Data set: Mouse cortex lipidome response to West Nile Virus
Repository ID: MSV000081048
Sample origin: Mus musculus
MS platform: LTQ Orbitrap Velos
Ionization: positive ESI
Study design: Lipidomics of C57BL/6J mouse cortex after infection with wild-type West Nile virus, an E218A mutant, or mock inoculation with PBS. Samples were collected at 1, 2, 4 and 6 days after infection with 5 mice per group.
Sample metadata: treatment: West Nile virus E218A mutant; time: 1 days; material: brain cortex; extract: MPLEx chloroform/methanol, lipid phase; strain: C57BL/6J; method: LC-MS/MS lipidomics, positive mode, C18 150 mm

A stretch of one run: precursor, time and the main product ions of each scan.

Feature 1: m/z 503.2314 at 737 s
m/z;相対強度
121.0282;0.03
128.9532;0.02
165.0313;0.03
217.0984;0.51
297.1250;0.03
315.1336;0.02
353.1870;0.15
447.1691;0.43
503.2319;1.00

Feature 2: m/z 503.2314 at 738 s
m/z;相対強度
217.0732;0.10
353.2390;0.07
447.2104;1.00
485.3689;0.12
486.3840;0.06
494.5517;0.07

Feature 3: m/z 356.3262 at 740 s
m/z;相対強度
103.0256;0.06
227.1681;0.05
242.1133;0.06
253.1025;0.04
256.1988;0.14
264.0974;0.05
268.8463;0.04
284.2996;0.05
293.0146;0.08
296.2569;0.11
311.1257;1.00
318.2156;0.28
324.3264;0.04
338.2129;0.33
339.2122;0.25

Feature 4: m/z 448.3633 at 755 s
m/z;相対強度
385.2746;1.00
403.3282;0.82
404.1686;0.14
430.3147;0.07
431.1855;0.10
432.1775;0.08

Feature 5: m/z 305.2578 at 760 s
m/z;相対強度
163.0554;0.04
213.2011;0.04
222.0723;0.09
231.2053;0.05
235.0160;0.05
259.2331;0.08
270.2083;0.05
277.2892;0.07
287.1475;0.67
288.1936;1.00

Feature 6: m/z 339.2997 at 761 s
m/z;相対強度
199.0899;0.14
211.2485;0.07
247.2303;0.04
265.0807;0.05
283.1363;1.00
321.3252;0.26
324.1228;0.06

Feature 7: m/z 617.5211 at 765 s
m/z;相対強度
320.2272;0.13
347.3751;0.04
412.2505;0.05
418.3174;0.06
493.5091;0.04
529.6095;0.05
543.3819;0.05
558.9590;0.07
561.4529;0.05
581.4985;0.57
591.2288;0.09
599.5686;1.00
600.4158;0.42
608.8054;0.06

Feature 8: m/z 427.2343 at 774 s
m/z;相対強度
111.0272;0.04
129.0247;0.18
141.1587;0.04
269.1232;1.00
286.3047;0.07
287.1010;0.22
342.1519;0.44
382.2342;0.05
409.2368;0.27
410.1030;0.06

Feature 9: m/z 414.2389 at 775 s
m/z;相対強度
146.9618;0.05
183.0297;0.05
256.1484;0.10
269.2849;0.07
270.2180;0.05
287.1188;0.04
301.1510;0.06
309.2222;0.04
313.1519;0.33
318.2589;0.07
325.2992;0.05
326.9138;0.06
333.2554;0.08
336.2004;0.36
339.2657;0.05
340.2908;0.06
350.2511;0.06
351.2564;0.26
352.2272;0.27
354.2061;0.34
356.3883;0.06
358.0809;0.10
369.0977;0.72
378.4423;0.04
395.7217;0.06
396.3298;1.00
397.3607;0.23
412.0995;0.04

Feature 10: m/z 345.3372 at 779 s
m/z;相対強度
103.0262;0.06
135.0036;0.06
221.0569;0.09
227.1212;0.04
227.9875;0.09
239.1141;0.05
246.1145;0.20
256.1202;0.14
260.1262;0.06
274.0496;0.07
275.0695;0.10
282.2410;1.00
283.0435;0.08
287.0436;0.12
298.1993;0.25
299.2556;0.16
300.8051;0.05
310.0360;0.08
311.2409;0.05
313.2059;0.18
315.0721;0.09
325.3259;0.04
327.2728;0.44
328.2863;0.12

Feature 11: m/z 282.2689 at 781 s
m/z;相対強度
247.2123;0.44
264.2181;0.12
265.2028;1.00

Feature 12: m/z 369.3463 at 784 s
m/z;相対強度
327.0775;1.00
369.3507;0.14

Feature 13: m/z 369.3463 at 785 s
m/z;相対強度
135.0829;0.05
201.1084;0.05
215.2173;0.05
281.0891;0.15
295.3157;0.05
296.1996;1.00
309.1870;0.06
313.0778;0.15
323.3379;0.17
324.2444;0.79
327.0837;0.49
327.9584;0.06
342.1252;0.06
351.2763;0.32

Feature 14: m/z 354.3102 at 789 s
m/z;相対強度
101.0604;0.04
103.1081;0.73
108.1275;0.05
175.1104;1.00
224.1927;0.11
253.1761;0.04
267.0029;0.26
277.0544;0.07
291.2084;0.08
295.0358;0.12
298.1038;0.07
301.3019;0.10
309.1621;0.30
316.3706;0.09
318.3194;0.63
336.1543;0.48
337.1640;0.61
339.0368;0.07

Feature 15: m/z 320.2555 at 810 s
m/z;相対強度
319.1790;0.01
319.1958;0.01
319.2743;1.00
320.1817;0.01
320.2554;0.51
320.2773;0.51
320.3374;0.01
320.3531;0.01
320.3713;0.01
320.3883;0.01

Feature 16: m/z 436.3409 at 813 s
m/z;相対強度
98.9841;1.00
128.9532;0.07
149.0234;0.04
210.9504;0.13
212.9469;0.11
264.2673;0.15
282.2782;0.18
418.2703;0.07

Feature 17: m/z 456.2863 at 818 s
m/z;相対強度
156.0866;1.00
398.2709;0.13
438.1600;0.07

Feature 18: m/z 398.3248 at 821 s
m/z;相対強度
85.0151;0.06
119.0401;0.04
120.0361;0.05
149.1678;0.05
156.9397;0.04
199.0534;0.06
200.0431;0.10
207.1886;0.04
219.2270;0.13
227.1588;0.06
237.2274;0.15
241.1089;0.05
255.1581;0.17
263.1115;0.10
264.0994;0.22
269.0340;0.13
279.0734;0.04
280.0708;0.04
283.1891;0.14
299.0793;0.09
325.2137;0.04
326.0861;0.04
335.1875;0.05
339.2058;1.00
340.2042;0.08
353.1803;0.28
354.1090;0.04
380.2784;0.21
381.1758;0.14

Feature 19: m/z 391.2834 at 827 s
m/z;相対強度
71.0619;0.08
113.0997;0.34
148.9602;0.90
167.0520;0.22
261.0115;0.30
279.0988;1.00
373.2366;0.14
391.2846;0.09

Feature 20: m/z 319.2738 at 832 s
m/z;相対強度
128.9538;0.01
263.0459;0.01
302.1684;0.01
302.2476;0.01
319.2740;1.00

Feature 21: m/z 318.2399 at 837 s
m/z;相対強度
176.0995;0.05
180.2130;0.05
206.0470;0.05
209.0052;0.10
210.1578;0.05
213.1714;0.12
220.1382;0.04
234.0505;0.05
241.1664;0.07
242.1064;0.10
258.0844;0.17
259.0210;0.13
261.1534;0.08
263.0694;0.78
272.2737;0.07
273.1416;0.93
283.3026;0.14
288.2961;0.07
299.1834;0.09
300.1793;0.60
301.2425;1.00
302.3115;0.25

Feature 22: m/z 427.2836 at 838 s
m/z;相対強度
129.0004;0.11
269.1911;1.00
287.2247;0.17
315.2428;0.06
329.1075;0.04
342.2098;0.17
382.4334;0.05
409.2870;0.22
410.1985;0.05

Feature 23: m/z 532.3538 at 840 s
m/z;相対強度
319.1087;0.05
375.1715;1.00
431.2341;0.85
487.2967;0.32
532.3541;0.06

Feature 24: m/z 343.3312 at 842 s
m/z;相対強度
117.0280;0.53
165.1663;0.56
184.0697;0.59
189.9351;0.54
240.2311;1.00
280.2629;0.84
325.2107;0.99
329.0617;0.61
343.3316;0.57

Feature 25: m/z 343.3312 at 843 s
m/z;相対強度
240.2591;0.06
243.2515;0.05
280.2291;1.00
283.0123;0.05
298.1723;0.26
299.0942;0.05
325.3012;0.30

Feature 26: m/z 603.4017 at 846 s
m/z;相対強度
351.2849;0.04
474.6652;0.04
515.3729;0.04
545.3869;1.00
559.0099;0.05
585.3674;0.37
586.2014;0.05

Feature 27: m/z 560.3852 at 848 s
m/z;相対強度
155.0215;0.08
209.1484;0.04
211.1652;0.08
221.0954;0.06
277.2163;0.04
293.1458;0.08
328.6830;0.04
355.3099;0.05
360.1134;0.04
364.2840;0.20
372.2669;0.06
375.2670;0.04
418.4839;0.08
425.2654;0.07
430.2292;0.06
441.1144;0.07
466.4608;0.05
471.3454;0.04
474.7863;0.17
478.2416;0.10
479.2993;0.07
487.2183;0.05
497.3218;0.24
499.8782;0.05
514.2329;0.05
515.3805;1.00
517.0156;0.08
524.4666;0.13
525.4352;0.05
535.1389;0.05
539.2067;0.06
541.5312;0.11
542.3474;0.23
543.3418;0.17
551.9861;0.09

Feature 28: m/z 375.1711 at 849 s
m/z;相対強度
263.0464;0.47
319.1090;1.00
375.1715;0.55

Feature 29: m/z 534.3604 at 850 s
m/z;相対強度
320.1113;0.04
375.1711;0.18
376.1743;0.77
377.1775;0.98
431.2342;0.05
432.2368;0.48
433.2403;1.00
488.2999;0.05
489.3027;0.49
534.3621;0.09

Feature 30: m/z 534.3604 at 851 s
m/z;相対強度
432.3936;0.07
433.2459;0.18
488.3645;0.21
489.2980;1.00

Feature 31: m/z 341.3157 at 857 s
m/z;相対強度
81.0199;0.04
135.9482;0.04
153.0509;0.05
225.1239;0.04
241.0803;0.10
242.8164;0.09
263.2518;0.07
265.0616;0.05
267.3373;0.13
279.2159;0.12
280.9518;0.07
285.2804;0.17
296.3285;1.00
299.0501;0.07
312.8531;0.05
323.1169;0.37
324.8325;0.06
326.0703;0.05

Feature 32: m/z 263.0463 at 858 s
m/z;相対強度
98.9869;0.05
109.0692;0.07
121.0836;0.05
123.0559;0.08
132.9944;0.04
135.0362;0.10
137.0765;0.08
141.1357;0.09
147.0029;0.07
149.0539;0.13
165.0634;0.11
175.1177;0.09
178.2006;0.05
195.0983;0.05
203.1687;0.07
217.1796;0.05
245.1050;1.00

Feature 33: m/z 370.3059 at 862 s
m/z;相対強度
222.0331;0.05
288.8930;0.04
307.1772;0.05
311.3353;0.07
325.2213;1.00
326.1224;0.04
328.0672;0.14
335.3275;0.06
352.3037;0.25
353.2213;0.04

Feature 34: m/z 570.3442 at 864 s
m/z;相対強度
104.1069;0.04
184.0730;1.00
185.0767;0.33
186.0774;0.19

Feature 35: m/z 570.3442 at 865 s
m/z;相対強度
183.9373;0.66
184.9527;0.22
185.9862;0.12
385.3107;0.12
525.2643;0.05
551.2794;0.28
552.3176;1.00
553.4131;0.08

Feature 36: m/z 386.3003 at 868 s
m/z;相対強度
171.0828;0.30
240.0818;0.45
322.8427;0.22
327.2327;0.58
328.1856;0.85
355.1240;0.51
368.1955;1.00
369.0948;0.55

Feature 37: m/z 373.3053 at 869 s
m/z;相対強度
123.1393;0.05
156.9454;0.08
187.1883;0.12
219.0430;0.10
233.2669;0.13
303.1584;0.09
307.3548;0.22
313.3162;0.25
317.0525;0.05
337.1087;0.24
342.1451;0.14
373.3056;1.00

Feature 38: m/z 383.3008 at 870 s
m/z;相対強度
95.0851;1.00
109.1008;0.57
134.0795;0.32
138.1491;0.32
155.1419;0.35
168.1667;0.26
320.2577;0.62
323.2217;0.87
341.2364;0.57
365.3210;0.51

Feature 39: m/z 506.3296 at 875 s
m/z;相対強度
108.0442;0.12
129.0476;0.05
245.2602;0.04
269.9230;0.05
375.1677;0.09
376.1737;0.46
377.1766;0.54
421.4839;0.05
425.2843;0.05
432.2376;0.35
433.2402;1.00
488.2534;0.16
489.3025;0.63

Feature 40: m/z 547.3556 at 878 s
m/z;相対強度
104.1072;0.04
133.0857;0.09
184.0730;1.00
185.0768;0.47
186.0773;0.58
187.0810;0.10
